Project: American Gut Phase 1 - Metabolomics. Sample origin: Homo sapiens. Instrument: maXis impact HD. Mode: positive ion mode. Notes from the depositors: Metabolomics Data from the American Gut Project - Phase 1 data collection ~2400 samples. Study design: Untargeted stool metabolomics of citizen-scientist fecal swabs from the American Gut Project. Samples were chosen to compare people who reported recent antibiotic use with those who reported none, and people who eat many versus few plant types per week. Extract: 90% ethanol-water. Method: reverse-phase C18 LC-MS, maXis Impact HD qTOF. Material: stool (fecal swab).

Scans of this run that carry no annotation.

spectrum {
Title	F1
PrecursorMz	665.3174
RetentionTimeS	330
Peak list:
125.098   14%
227.181   21%
228.183   11%
287.246   13%
335.164   16%
349.182   18%
357.148   11%
365.210   15%
536.884   12%
545.264   14%
547.288   14%
637.244   14%
662.357   18%
665.319   100%
}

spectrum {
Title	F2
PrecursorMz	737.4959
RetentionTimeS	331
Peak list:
127.072   4%
129.068   4%
155.141   5%
253.195   4%
277.208   4%
286.171   4%
313.276   6%
393.220   4%
401.179   4%
528.649   6%
676.273   4%
682.364   5%
734.897   4%
737.503   100%
}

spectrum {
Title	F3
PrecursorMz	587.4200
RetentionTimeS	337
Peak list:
89.059   5%
133.086   6%
199.169   100%
200.172   13%
569.389   17%
570.397   6%
587.420   12%
}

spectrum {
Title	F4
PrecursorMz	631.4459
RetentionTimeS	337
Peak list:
89.059   6%
133.086   6%
199.169   100%
200.172   14%
613.420   12%
614.416   4%
631.446   17%
}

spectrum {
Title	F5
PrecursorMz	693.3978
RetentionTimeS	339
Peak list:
171.137   11%
233.139   7%
241.117   7%
258.130   8%
349.178   13%
367.195   8%
371.164   19%
372.182   8%
421.947   7%
690.352   10%
690.470   11%
691.326   9%
691.463   16%
693.402   100%
}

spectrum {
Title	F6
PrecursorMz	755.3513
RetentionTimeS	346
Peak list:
227.199   12%
313.217   18%
318.207   11%
455.241   14%
575.306   15%
633.319   23%
635.302   16%
643.333   11%
693.349   16%
695.334   22%
751.408   14%
753.364   100%
753.491   14%
755.347   100%
}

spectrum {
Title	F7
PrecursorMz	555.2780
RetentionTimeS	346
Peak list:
139.052   12%
159.120   17%
193.155   9%
194.161   10%
242.057   10%
242.285   10%
351.205   9%
413.334   10%
473.346   25%
487.308   10%
495.257   15%
496.259   14%
553.335   24%
555.278   100%
}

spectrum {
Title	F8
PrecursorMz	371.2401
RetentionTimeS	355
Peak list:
81.070   9%
83.084   11%
95.087   10%
97.064   13%
135.111   10%
146.987   9%
149.092   11%
162.139   9%
171.013   8%
195.782   11%
330.179   11%
337.256   9%
353.246   9%
371.240   100%
}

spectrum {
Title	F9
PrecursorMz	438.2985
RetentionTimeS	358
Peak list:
98.989   20%
116.056   11%
117.071   12%
147.117   12%
177.164   32%
179.124   17%
200.134   19%
266.285   36%
284.295   38%
317.209   22%
319.183   15%
379.212   17%
395.252   20%
438.302   100%
}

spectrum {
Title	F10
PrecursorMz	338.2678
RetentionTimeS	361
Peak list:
87.044   8%
95.048   7%
96.092   9%
120.092   9%
148.995   8%
185.009   9%
189.157   7%
265.165   9%
272.005   18%
294.012   10%
295.147   7%
319.267   7%
331.224   8%
338.269   100%
}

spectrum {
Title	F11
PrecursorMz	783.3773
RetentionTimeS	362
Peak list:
89.060   11%
121.100   16%
199.172   22%
229.813   12%
603.317   18%
719.387   13%
721.377   29%
722.380   11%
723.365   31%
724.357   13%
779.511   12%
781.411   80%
781.460   29%
783.373   100%
}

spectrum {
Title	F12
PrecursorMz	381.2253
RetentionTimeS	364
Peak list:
91.051   3%
123.078   5%
177.158   8%
225.976   4%
251.133   4%
319.184   4%
321.207   12%
322.219   7%
333.248   5%
359.218   11%
363.207   4%
365.250   4%
379.243   6%
381.227   100%
}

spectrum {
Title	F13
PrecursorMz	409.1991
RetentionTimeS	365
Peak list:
148.088   6%
168.103   9%
189.164   7%
194.984   9%
211.123   7%
216.185   6%
219.169   9%
273.169   6%
313.268   7%
345.211   7%
351.130   7%
363.277   7%
364.300   6%
409.200   100%
}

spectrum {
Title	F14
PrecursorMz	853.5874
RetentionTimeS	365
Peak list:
164.103   5%
221.764   5%
384.214   5%
385.166   6%
491.312   5%
673.336   5%
757.309   5%
793.349   4%
849.550   11%
849.950   6%
850.641   8%
851.433   5%
851.512   7%
853.592   100%
}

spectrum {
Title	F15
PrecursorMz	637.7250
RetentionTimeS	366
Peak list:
89.059   96%
133.083   56%
146.096   36%
166.087   38%
177.113   95%
232.130   53%
276.155   38%
503.965   47%
630.395   45%
630.725   45%
631.053   41%
632.044   36%
635.348   66%
637.719   100%
}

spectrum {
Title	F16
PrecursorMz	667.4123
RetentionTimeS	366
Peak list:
85.099   12%
89.058   55%
121.062   11%
133.085   46%
146.093   12%
177.112   18%
209.121   15%
221.139   21%
243.152   12%
659.747   12%
660.413   13%
665.422   27%
665.750   24%
667.411   100%
}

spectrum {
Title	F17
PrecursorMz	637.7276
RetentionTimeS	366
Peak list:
89.059   34%
121.064   28%
127.148   23%
133.086   49%
177.114   52%
188.103   45%
243.152   25%
247.208   33%
311.206   30%
631.073   25%
635.350   24%
635.387   30%
635.426   23%
637.723   100%
}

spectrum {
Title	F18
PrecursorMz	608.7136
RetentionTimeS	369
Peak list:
89.059   56%
133.085   100%
177.113   60%
188.104   28%
221.138   36%
229.196   54%
247.204   48%
291.233   38%
311.201   28%
407.205   35%
451.229   34%
606.720   37%
607.053   30%
608.707   98%
}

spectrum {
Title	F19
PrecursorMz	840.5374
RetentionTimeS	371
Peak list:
89.059   1%
227.200   5%
228.205   3%
639.356   3%
836.593   3%
837.502   5%
838.003   6%
838.501   2%
840.538   100%
}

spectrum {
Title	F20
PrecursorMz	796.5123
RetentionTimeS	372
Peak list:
133.086   1%
227.201   2%
228.204   1%
595.330   2%
792.561   3%
793.478   6%
793.562   2%
793.979   5%
794.479   4%
796.513   100%
}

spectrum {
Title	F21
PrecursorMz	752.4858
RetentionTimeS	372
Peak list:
133.085   2%
227.201   2%
228.204   2%
551.304   3%
749.451   7%
749.954   7%
750.451   3%
750.960   2%
752.486   100%
}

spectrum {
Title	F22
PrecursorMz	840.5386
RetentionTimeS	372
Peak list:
227.201   3%
228.202   2%
639.358   2%
836.588   3%
837.507   2%
837.593   2%
838.002   2%
838.513   1%
840.539   100%
}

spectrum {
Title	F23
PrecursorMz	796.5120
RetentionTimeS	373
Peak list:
227.202   3%
595.332   3%
792.559   3%
793.474   3%
793.975   1%
794.484   1%
796.512   100%
}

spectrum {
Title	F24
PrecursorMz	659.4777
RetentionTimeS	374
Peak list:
89.059   5%
133.086   6%
227.201   100%
228.204   15%
641.448   11%
642.452   4%
659.478   20%
}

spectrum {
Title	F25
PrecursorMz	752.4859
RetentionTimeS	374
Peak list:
227.199   3%
228.205   3%
359.294   4%
551.304   3%
749.453   2%
752.486   100%
}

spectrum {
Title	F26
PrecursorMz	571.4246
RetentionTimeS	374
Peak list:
133.086   5%
227.201   100%
228.204   15%
553.395   22%
554.398   6%
571.426   13%
}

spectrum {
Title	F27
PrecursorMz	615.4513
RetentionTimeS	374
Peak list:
89.059   4%
133.085   5%
227.201   100%
228.204   15%
597.421   15%
598.424   6%
615.452   15%
}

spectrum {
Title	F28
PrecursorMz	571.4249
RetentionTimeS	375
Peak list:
133.085   4%
227.201   100%
228.204   15%
553.395   17%
554.399   6%
571.425   11%
}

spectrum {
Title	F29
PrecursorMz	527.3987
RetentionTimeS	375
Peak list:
227.201   100%
228.204   16%
509.369   15%
510.372   4%
527.399   5%
}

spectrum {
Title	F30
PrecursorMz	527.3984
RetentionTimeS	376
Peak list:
227.200   100%
228.204   15%
509.368   17%
510.372   5%
527.398   6%
}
